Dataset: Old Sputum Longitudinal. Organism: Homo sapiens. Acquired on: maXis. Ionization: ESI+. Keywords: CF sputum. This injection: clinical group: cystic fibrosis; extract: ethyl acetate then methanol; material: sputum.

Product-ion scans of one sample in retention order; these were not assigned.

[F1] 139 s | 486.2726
peaks <- data.frame(mz_values = c(229.149, 155.074, 127.081, 409.732, 195.109, 252.134, 138.052, 360.699, 409.224, 361.212, 458.746, 437.167, 201.067, 240.095, 370.213, 156.076, 477.754, 301.128),
  intensity_values = c(100, 70, 61, 43, 41, 39, 38, 36, 36, 27, 26, 26, 24, 24, 23, 23, 23, 23))

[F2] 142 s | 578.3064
peaks <- data.frame(mz_values = c(526.599, 155.083, 428.706, 212.061, 571.832, 573.284, 493.222, 576.340, 380.165, 127.079, 567.791, 468.707, 526.939, 575.329, 288.926, 293.131, 462.178, 516.198),
  intensity_values = c(100, 85, 49, 48, 47, 46, 41, 37, 36, 36, 36, 33, 33, 33, 32, 32, 31, 30))

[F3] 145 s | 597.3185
peaks <- data.frame(mz_values = c(597.313, 520.268, 127.078, 155.073, 423.220, 157.085, 421.866, 520.772, 528.205, 156.077, 252.128, 347.172, 519.240, 520.315, 578.766, 535.100, 155.094, 266.072),
  intensity_values = c(100, 68, 60, 51, 46, 44, 35, 35, 33, 32, 32, 31, 31, 31, 31, 30, 29, 29))

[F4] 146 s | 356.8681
peaks <- data.frame(mz_values = c(349.184, 244.125, 252.127, 156.067, 254.162, 257.105, 190.081, 161.097, 289.109, 173.119, 227.097, 296.095, 184.102, 195.110, 262.109, 312.176, 155.075, 244.963),
  intensity_values = c(100, 81, 78, 74, 68, 64, 60, 56, 56, 55, 55, 54, 52, 52, 52, 52, 51, 51))

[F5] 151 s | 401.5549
peaks <- data.frame(mz_values = c(127.081, 185.092, 149.037, 308.671, 201.121, 349.677, 229.147, 326.794, 383.830, 334.151, 184.110, 374.694, 231.115, 398.201, 399.207, 399.079, 157.052, 181.094),
  intensity_values = c(100, 52, 40, 37, 36, 36, 35, 35, 34, 34, 32, 32, 31, 31, 30, 29, 28, 28))

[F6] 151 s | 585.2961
peaks <- data.frame(mz_values = c(585.292, 487.257, 487.762, 390.223, 570.934, 390.713, 533.932, 579.633, 497.699, 486.226, 477.231, 488.726, 488.528, 535.745, 578.297, 438.754, 349.165, 438.725),
  intensity_values = c(100, 88, 78, 67, 57, 55, 55, 55, 53, 52, 52, 50, 49, 49, 49, 48, 48, 47))

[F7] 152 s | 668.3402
peaks <- data.frame(mz_values = c(244.125, 437.205, 584.336, 535.284, 577.575, 625.980, 597.364, 358.175, 605.258, 639.336, 645.796, 268.277, 551.782, 618.768, 578.958, 666.666, 429.225, 586.276),
  intensity_values = c(100, 33, 25, 24, 24, 24, 23, 23, 22, 22, 22, 21, 20, 20, 20, 20, 19, 19))

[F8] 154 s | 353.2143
peaks <- data.frame(mz_values = c(183.147, 120.073, 316.684, 272.172, 344.168, 316.182, 324.695, 251.160, 325.201, 323.681, 250.144, 328.220, 119.929, 345.690, 255.134, 259.102, 103.053, 129.098),
  intensity_values = c(100, 96, 92, 75, 68, 67, 66, 64, 61, 57, 55, 47, 44, 39, 39, 39, 38, 38))

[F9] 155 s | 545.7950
peaks <- data.frame(mz_values = c(127.081, 539.254, 347.708, 448.732, 168.119, 260.154, 217.079, 489.209, 136.063, 343.662, 377.939, 155.075, 366.143, 506.794, 186.121, 353.101, 347.189, 392.173),
  intensity_values = c(100, 67, 63, 61, 59, 59, 58, 58, 55, 54, 54, 54, 54, 53, 52, 52, 51, 51))

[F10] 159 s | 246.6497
peaks <- data.frame(mz_values = c(232.138, 140.072, 234.143, 154.067, 195.108, 180.062, 108.077, 181.981, 197.097, 178.129, 97.021, 112.078, 119.074, 176.909, 237.062, 115.930, 155.079, 179.049),
  intensity_values = c(100, 42, 29, 28, 27, 26, 26, 24, 24, 24, 23, 23, 23, 23, 23, 22, 22, 22))

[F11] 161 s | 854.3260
peaks <- data.frame(mz_values = c(689.238, 561.172, 294.138, 854.315, 543.170, 671.229, 345.104, 544.172, 432.130, 690.233, 277.116, 578.198, 405.178, 640.271, 446.161, 524.353, 278.146, 719.285),
  intensity_values = c(100, 85, 81, 77, 64, 64, 59, 56, 56, 56, 55, 50, 40, 39, 38, 38, 36, 36))

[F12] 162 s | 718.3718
peaks <- data.frame(mz_values = c(482.224, 537.182, 502.282, 503.271, 613.312, 204.080, 433.286, 505.599, 602.783, 185.089, 500.263, 353.154, 502.557, 542.197, 228.070, 496.284, 664.843, 696.362),
  intensity_values = c(100, 82, 80, 75, 75, 70, 67, 66, 65, 64, 64, 62, 62, 62, 61, 59, 59, 59))

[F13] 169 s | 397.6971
peaks <- data.frame(mz_values = c(110.064, 136.072, 357.213, 187.140, 364.171, 393.193, 394.722, 378.184, 345.120, 373.067, 66.908, 129.065, 131.041, 350.832, 54.947, 353.135, 395.937, 213.129),
  intensity_values = c(100, 95, 92, 88, 80, 66, 66, 65, 64, 62, 60, 60, 60, 60, 59, 59, 59, 58))

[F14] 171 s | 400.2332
peaks <- data.frame(mz_values = c(110.065, 232.135, 319.861, 381.195, 168.111, 250.102, 166.085, 243.104, 309.118, 384.192, 327.172, 104.051, 391.185, 129.095, 214.068, 214.143, 276.241, 201.116),
  intensity_values = c(100, 70, 65, 65, 57, 55, 54, 52, 51, 50, 50, 49, 49, 48, 47, 47, 47, 46))

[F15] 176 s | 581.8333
peaks <- data.frame(mz_values = c(279.129, 309.686, 280.136, 148.057, 226.073, 382.194, 292.142, 102.047, 534.750, 244.081, 558.814, 489.253, 318.677, 366.665, 579.210, 48.942, 216.092, 281.143),
  intensity_values = c(100, 67, 46, 43, 42, 31, 29, 28, 28, 27, 27, 26, 26, 25, 25, 24, 24, 24))

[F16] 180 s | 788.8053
peaks <- data.frame(mz_values = c(548.237, 433.200, 345.100, 640.241, 710.274, 346.926, 437.187, 769.193, 741.338, 309.139, 739.795, 581.818, 230.075, 414.134, 543.184, 674.257, 592.225, 703.767),
  intensity_values = c(100, 99, 81, 71, 71, 67, 64, 63, 61, 60, 60, 58, 57, 57, 57, 56, 55, 55))

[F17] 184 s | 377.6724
peaks <- data.frame(mz_values = c(310.140, 304.136, 369.158, 298.137, 368.660, 333.138, 342.151, 319.144, 313.140, 359.657, 136.070, 303.124, 355.188, 318.143, 339.210, 283.072, 283.122, 324.141),
  intensity_values = c(100, 99, 77, 77, 69, 63, 63, 62, 61, 61, 58, 48, 44, 42, 42, 39, 38, 38))

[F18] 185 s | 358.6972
peaks <- data.frame(mz_values = c(167.075, 185.088, 189.082, 296.125, 298.178, 157.090, 201.113, 278.106, 306.943, 187.081, 252.165, 297.933, 334.140, 330.159, 112.084, 157.132, 178.078, 280.159),
  intensity_values = c(100, 94, 75, 60, 58, 53, 47, 47, 45, 44, 44, 42, 42, 39, 38, 38, 37, 36))

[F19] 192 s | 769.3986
peaks <- data.frame(mz_values = c(769.394, 628.342, 215.131, 673.768, 602.700, 618.545, 633.328, 509.279, 555.203, 213.155, 319.224, 502.138, 637.144, 767.464, 129.097, 443.207, 488.298, 629.349),
  intensity_values = c(100, 66, 49, 45, 44, 40, 40, 39, 38, 37, 37, 37, 37, 35, 35, 35, 35, 35))

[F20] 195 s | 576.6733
peaks <- data.frame(mz_values = c(528.176, 478.685, 527.672, 450.213, 479.184, 479.700, 399.256, 438.237, 482.185, 401.726, 258.114, 481.159, 212.101, 528.704, 532.214, 543.286, 171.143, 333.136),
  intensity_values = c(100, 91, 79, 78, 72, 59, 54, 53, 52, 51, 50, 49, 47, 47, 47, 47, 46, 46))

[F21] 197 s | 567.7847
peaks <- data.frame(mz_values = c(279.130, 450.233, 443.218, 226.116, 374.204, 367.111, 219.127, 365.679, 533.743, 343.201, 101.063, 548.786, 212.136, 433.717, 428.710, 197.129, 280.130, 544.316),
  intensity_values = c(100, 26, 24, 24, 23, 20, 19, 18, 18, 18, 17, 17, 17, 17, 16, 16, 16, 16))

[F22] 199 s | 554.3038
peaks <- data.frame(mz_values = c(279.130, 292.161, 120.075, 376.181, 318.178, 318.684, 431.222, 340.693, 467.744, 447.885, 280.136, 278.159, 229.110, 366.711, 468.711, 136.069, 552.338, 230.139),
  intensity_values = c(100, 83, 76, 68, 68, 57, 54, 50, 48, 41, 37, 36, 35, 34, 34, 34, 34, 33))

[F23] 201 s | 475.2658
peaks <- data.frame(mz_values = c(341.175, 244.126, 120.074, 215.136, 129.096, 438.231, 279.128, 171.108, 439.230, 111.074, 320.149, 407.167, 292.171, 461.169, 291.135, 132.095, 228.918, 422.945),
  intensity_values = c(100, 95, 90, 83, 81, 73, 66, 58, 58, 47, 47, 47, 47, 46, 44, 43, 43, 43))

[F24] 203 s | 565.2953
peaks <- data.frame(mz_values = c(442.216, 219.142, 442.720, 431.230, 247.145, 292.162, 443.720, 394.186, 244.138, 318.141, 444.231, 563.754, 340.104, 393.699, 116.065, 496.913, 377.707, 352.159),
  intensity_values = c(100, 45, 39, 35, 30, 23, 20, 16, 15, 13, 13, 13, 13, 13, 12, 12, 12, 11))

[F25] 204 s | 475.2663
peaks <- data.frame(mz_values = c(120.075, 438.234, 171.112, 439.228, 341.174, 257.146, 143.111, 390.690, 223.059, 245.128, 342.193, 402.691, 213.053, 181.107, 147.071, 415.227, 429.682, 174.081),
  intensity_values = c(100, 80, 73, 61, 60, 59, 57, 55, 46, 45, 37, 37, 37, 35, 35, 34, 34, 33))

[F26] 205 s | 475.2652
peaks <- data.frame(mz_values = c(147.070, 390.696, 272.169, 342.169, 438.226, 120.074, 290.782, 143.114, 419.177, 333.685, 373.670, 201.118, 304.163, 457.693, 265.073, 379.674, 449.258, 473.209),
  intensity_values = c(100, 88, 87, 85, 84, 82, 79, 78, 69, 66, 65, 61, 61, 61, 58, 58, 58, 58))

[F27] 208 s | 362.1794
peaks <- data.frame(mz_values = c(143.113, 171.107, 120.073, 234.776, 158.965, 291.970, 313.157, 116.063, 222.100, 310.154, 250.090, 251.022, 322.149, 251.204, 306.893, 312.130, 80.035, 287.092),
  intensity_values = c(100, 82, 68, 54, 54, 49, 48, 47, 44, 44, 43, 41, 41, 40, 40, 40, 40, 39))

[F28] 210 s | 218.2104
peaks <- data.frame(mz_values = c(106.078, 118.084, 101.943, 102.088, 119.953, 60.060, 186.920, 200.193, 98.965, 79.024, 173.017, 167.797, 82.880, 176.933),
  intensity_values = c(100, 74, 73, 68, 67, 62, 61, 61, 58, 55, 54, 46, 38, 15))

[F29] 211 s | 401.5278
peaks <- data.frame(mz_values = c(120.073, 136.069, 205.090, 312.837, 307.804, 219.149, 231.148, 312.140, 337.823, 347.145, 129.094, 279.139, 236.150, 274.122, 247.160, 263.098, 310.199, 340.193),
  intensity_values = c(100, 87, 80, 59, 55, 54, 47, 47, 45, 45, 44, 43, 42, 42, 41, 41, 41, 40))

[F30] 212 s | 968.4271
peaks <- data.frame(mz_values = c(203.131, 923.879, 500.309, 341.195, 514.202, 945.230, 863.429, 582.244, 874.906, 419.821, 463.197, 339.162, 557.728, 587.325, 588.337, 658.272, 924.862, 965.478),
  intensity_values = c(100, 85, 82, 77, 62, 59, 57, 54, 52, 51, 51, 49, 49, 49, 49, 48, 48, 48))

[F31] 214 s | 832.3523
peaks <- data.frame(mz_values = c(229.150, 583.320, 230.156, 828.903, 584.306, 437.204, 742.492, 326.233, 363.210, 718.303, 686.421, 780.453, 419.157, 231.157, 763.422, 744.657, 300.145, 239.085),
  intensity_values = c(100, 48, 33, 33, 31, 30, 30, 29, 29, 29, 28, 28, 28, 27, 27, 25, 24, 22))

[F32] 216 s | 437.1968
peaks <- data.frame(mz_values = c(437.193, 307.344, 266.108, 312.890, 423.200, 211.086, 136.074, 271.159, 134.042, 159.086, 178.020, 182.121, 226.130, 114.093, 119.048, 173.128, 258.107, 404.366),
  intensity_values = c(100, 23, 23, 22, 22, 22, 22, 22, 21, 21, 19, 19, 19, 19, 19, 19, 19, 19))

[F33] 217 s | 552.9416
peaks <- data.frame(mz_values = c(233.111, 493.191, 552.941, 157.040, 225.126, 283.132, 287.170, 187.102, 201.101, 549.257, 550.923, 251.104, 378.745, 135.972, 189.089, 346.189, 229.186, 390.890),
  intensity_values = c(100, 47, 41, 40, 40, 38, 38, 37, 36, 36, 36, 35, 35, 35, 35, 34, 33, 33))

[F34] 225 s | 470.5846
peaks <- data.frame(mz_values = c(132.094, 225.095, 235.115, 110.066, 424.711, 207.121, 134.088, 283.755, 425.244, 462.726, 240.172, 415.714, 318.151, 369.233, 406.461, 425.207, 143.109, 297.078),
  intensity_values = c(100, 70, 53, 43, 41, 35, 28, 28, 27, 26, 26, 26, 25, 25, 24, 24, 23, 23))

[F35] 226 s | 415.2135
peaks <- data.frame(mz_values = c(119.078, 135.073, 155.111, 296.211, 169.129, 394.177, 115.045, 104.047, 110.065, 120.080, 366.075, 167.109, 126.092, 143.114, 177.108, 242.187, 168.181, 306.834),
  intensity_values = c(100, 28, 18, 17, 15, 15, 14, 14, 14, 13, 13, 13, 12, 12, 11, 11, 9, 8))

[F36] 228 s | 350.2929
peaks <- data.frame(mz_values = c(290.260, 244.221, 288.250, 92.997, 231.111, 119.044, 156.165, 96.982, 102.083, 200.199, 136.067, 203.089, 164.923, 270.858, 190.138, 249.131, 146.112, 245.225),
  intensity_values = c(100, 70, 69, 63, 58, 55, 55, 53, 51, 47, 45, 45, 44, 43, 39, 32, 31, 31))

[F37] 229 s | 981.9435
peaks <- data.frame(mz_values = c(528.338, 219.139, 529.338, 842.304, 783.731, 438.183, 675.277, 476.244, 528.393, 319.203, 898.891, 356.117, 437.200, 893.764, 847.984, 605.316, 914.407, 233.136),
  intensity_values = c(100, 33, 30, 30, 26, 25, 25, 25, 24, 23, 23, 23, 23, 23, 19, 18, 18, 18))

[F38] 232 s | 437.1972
peaks <- data.frame(mz_values = c(399.181, 297.164, 303.110, 136.067, 403.482, 109.097, 425.429, 245.153, 420.249, 375.931, 276.300, 170.062, 435.197, 223.065, 233.082, 356.988, 393.178, 380.229),
  intensity_values = c(100, 95, 86, 85, 82, 71, 66, 60, 60, 58, 57, 51, 51, 49, 48, 46, 46, 45))

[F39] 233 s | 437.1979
peaks <- data.frame(mz_values = c(437.195, 283.081, 136.069, 286.159, 107.078, 199.080, 413.688, 128.104, 310.866, 363.168, 303.119, 419.184, 405.839, 305.678, 359.100, 284.865, 251.233, 430.260),
  intensity_values = c(100, 13, 12, 12, 10, 10, 10, 10, 9, 9, 8, 8, 8, 8, 8, 8, 7, 7))

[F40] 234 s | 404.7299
peaks <- data.frame(mz_values = c(330.163, 120.080, 261.159, 266.140, 164.078, 233.165, 330.192, 312.151, 181.187, 217.076, 279.170, 243.151, 349.183, 133.043, 249.062, 324.159, 149.041, 270.154),
  intensity_values = c(100, 66, 58, 51, 45, 34, 33, 33, 32, 32, 32, 30, 29, 29, 29, 29, 27, 27))

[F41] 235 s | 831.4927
peaks <- data.frame(mz_values = c(417.204, 542.321, 429.229, 438.186, 316.144, 437.194, 514.316, 411.209, 697.397, 583.313, 763.071, 279.158, 643.361, 104.047, 715.400, 455.296, 515.318, 823.956),
  intensity_values = c(100, 85, 80, 70, 70, 67, 61, 55, 55, 54, 50, 49, 48, 46, 45, 44, 43, 43))

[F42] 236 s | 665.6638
peaks <- data.frame(mz_values = c(438.199, 242.128, 445.883, 475.901, 412.192, 562.819, 640.739, 200.946, 360.127, 508.008, 569.764, 610.692, 437.198, 198.127, 642.306, 155.076, 508.915, 129.982),
  intensity_values = c(100, 47, 45, 45, 43, 43, 39, 39, 39, 39, 39, 38, 38, 36, 36, 34, 34, 33))

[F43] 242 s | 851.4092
peaks <- data.frame(mz_values = c(437.191, 392.161, 539.795, 264.135, 438.192, 626.064, 217.073, 157.984, 482.757, 539.287, 440.192, 690.206, 525.743, 120.069, 185.121, 613.341, 781.126, 191.127),
  intensity_values = c(100, 14, 14, 14, 13, 13, 12, 12, 12, 12, 12, 12, 11, 11, 11, 11, 11, 10))

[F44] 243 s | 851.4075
peaks <- data.frame(mz_values = c(437.190, 438.191, 808.004, 783.820, 338.196, 596.280, 260.103, 342.196, 614.233, 170.073, 391.153, 807.434, 687.836, 741.691, 437.259, 453.168, 226.950, 378.164),
  intensity_values = c(100, 69, 29, 22, 19, 17, 17, 17, 17, 16, 16, 16, 16, 16, 16, 16, 15, 14))

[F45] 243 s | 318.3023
peaks <- data.frame(mz_values = c(256.259, 257.264, 207.015, 118.994, 265.061, 158.918, 61.992, 300.283, 318.301, 257.070, 259.125, 259.147, 274.340),
  intensity_values = c(100, 36, 35, 33, 32, 31, 25, 25, 21, 16, 15, 9, 6))

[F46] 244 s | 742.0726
peaks <- data.frame(mz_values = c(437.190, 215.132, 292.165, 738.422, 507.834, 697.349, 552.801, 654.318, 431.224, 538.285, 480.749, 573.770, 704.222, 455.309, 126.047, 376.181, 453.161, 454.228),
  intensity_values = c(100, 89, 61, 45, 43, 42, 41, 40, 38, 36, 34, 34, 34, 34, 32, 32, 32, 32))

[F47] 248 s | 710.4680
peaks <- data.frame(mz_values = c(437.192, 438.195, 136.069, 468.276, 358.207, 129.984, 270.138, 297.141, 439.208, 385.863, 392.145, 526.834, 274.109, 419.267, 437.737, 120.060, 503.766, 228.127),
  intensity_values = c(100, 73, 27, 25, 24, 24, 23, 23, 23, 22, 22, 22, 21, 21, 21, 21, 21, 20))

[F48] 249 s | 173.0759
peaks <- data.frame(mz_values = c(53.946, 48.988, 138.956, 110.051, 134.939, 124.979, 59.075, 74.027),
  intensity_values = c(100, 95, 78, 76, 71, 63, 54, 54))

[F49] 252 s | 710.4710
peaks <- data.frame(mz_values = c(437.190, 438.188, 442.864, 337.158, 614.376, 244.151, 437.259, 670.323, 496.887, 314.197, 322.103, 595.945, 324.081, 472.202, 525.844, 601.100, 361.162, 423.220),
  intensity_values = c(100, 57, 18, 17, 16, 16, 15, 15, 14, 14, 13, 13, 13, 13, 13, 13, 12, 12))

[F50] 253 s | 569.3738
peaks <- data.frame(mz_values = c(229.150, 437.191, 455.810, 342.204, 443.756, 380.908, 521.155, 346.167, 229.112, 328.226, 556.386, 230.157, 474.752, 549.238, 177.095, 131.112, 339.173, 456.312),
  intensity_values = c(100, 51, 36, 29, 24, 23, 22, 20, 19, 19, 19, 18, 18, 18, 17, 17, 16, 16))

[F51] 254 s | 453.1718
peaks <- data.frame(mz_values = c(453.174, 294.956, 369.195, 169.049, 167.097, 230.072, 357.150, 209.070, 339.705, 324.310, 153.054, 274.903, 288.953, 191.981, 282.881, 366.859, 232.918, 197.008),
  intensity_values = c(100, 33, 33, 31, 30, 30, 28, 27, 27, 26, 24, 23, 23, 23, 22, 22, 21, 21))

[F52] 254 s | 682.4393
peaks <- data.frame(mz_values = c(437.190, 438.196, 437.130, 601.104, 120.077, 264.200, 115.079, 136.035, 173.126, 597.943, 303.886, 201.115, 358.388, 437.092, 584.235, 192.939, 216.093, 155.076),
  intensity_values = c(100, 26, 15, 14, 13, 13, 12, 12, 11, 11, 10, 10, 10, 10, 10, 10, 9, 9))

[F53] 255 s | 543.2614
peaks <- data.frame(mz_values = c(437.191, 439.198, 185.010, 291.875, 364.854, 234.899, 402.216, 438.198, 279.282, 433.199, 508.063, 306.023, 361.117, 364.174, 175.101, 210.098, 229.144, 486.151),
  intensity_values = c(100, 19, 15, 14, 14, 14, 14, 14, 13, 13, 13, 12, 12, 12, 12, 11, 11, 11))

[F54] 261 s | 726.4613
peaks <- data.frame(mz_values = c(312.249, 437.188, 438.200, 378.199, 599.749, 453.154, 439.197, 193.094, 200.126, 473.245, 376.201, 185.157, 309.129, 313.254, 431.842, 505.286, 573.275, 173.122),
  intensity_values = c(100, 88, 54, 32, 31, 29, 28, 27, 27, 27, 26, 26, 26, 25, 25, 25, 25, 24))

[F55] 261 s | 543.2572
peaks <- data.frame(mz_values = c(437.191, 438.199, 540.767, 399.468, 451.510, 135.076, 159.089, 379.213, 500.277, 436.132, 517.162, 413.203, 349.131, 409.032, 127.068, 407.661, 454.533, 524.189),
  intensity_values = c(100, 24, 15, 14, 14, 13, 12, 12, 11, 11, 11, 10, 10, 10, 9, 9, 9, 9))

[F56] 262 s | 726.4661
peaks <- data.frame(mz_values = c(312.250, 437.191, 313.252, 438.194, 669.818, 299.181, 661.319, 383.164, 688.441, 372.974, 466.277, 439.195, 273.171, 200.816, 102.861, 173.117, 527.904, 530.792),
  intensity_values = c(100, 76, 29, 24, 16, 14, 13, 12, 12, 11, 11, 11, 10, 10, 10, 10, 10, 10))

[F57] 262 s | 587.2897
peaks <- data.frame(mz_values = c(437.192, 173.075, 438.191, 130.102, 246.187, 263.147, 424.039, 338.181, 457.222, 386.157, 129.097, 584.389, 340.751, 176.024, 300.894, 465.774, 514.320, 248.811),
  intensity_values = c(100, 48, 44, 27, 25, 25, 25, 24, 24, 24, 23, 22, 21, 20, 19, 19, 19, 19))

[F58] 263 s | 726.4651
peaks <- data.frame(mz_values = c(312.248, 437.190, 313.251, 438.192, 482.316, 439.208, 185.167, 313.164, 314.252, 687.256, 344.141, 437.247, 312.316, 226.157, 274.089, 568.815, 189.084, 284.117),
  intensity_values = c(100, 42, 22, 19, 5, 5, 5, 5, 5, 5, 4, 4, 4, 4, 4, 4, 4, 4))

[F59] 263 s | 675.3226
peaks <- data.frame(mz_values = c(437.190, 439.199, 438.196, 333.118, 493.787, 162.142, 442.889, 641.742, 214.149, 120.079, 296.996, 312.250, 587.346, 362.915, 477.239, 501.692, 389.927, 436.244),
  intensity_values = c(100, 36, 31, 16, 15, 15, 14, 14, 13, 13, 12, 12, 12, 12, 12, 12, 12, 12))

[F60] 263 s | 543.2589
peaks <- data.frame(mz_values = c(437.189, 438.197, 394.869, 244.966, 440.121, 129.092, 201.183, 353.161, 375.017, 354.696, 425.794, 127.068, 440.213, 506.270, 129.058, 350.970, 370.910, 536.809),
  intensity_values = c(100, 55, 26, 21, 20, 19, 18, 18, 18, 16, 16, 15, 15, 15, 15, 15, 15, 15))
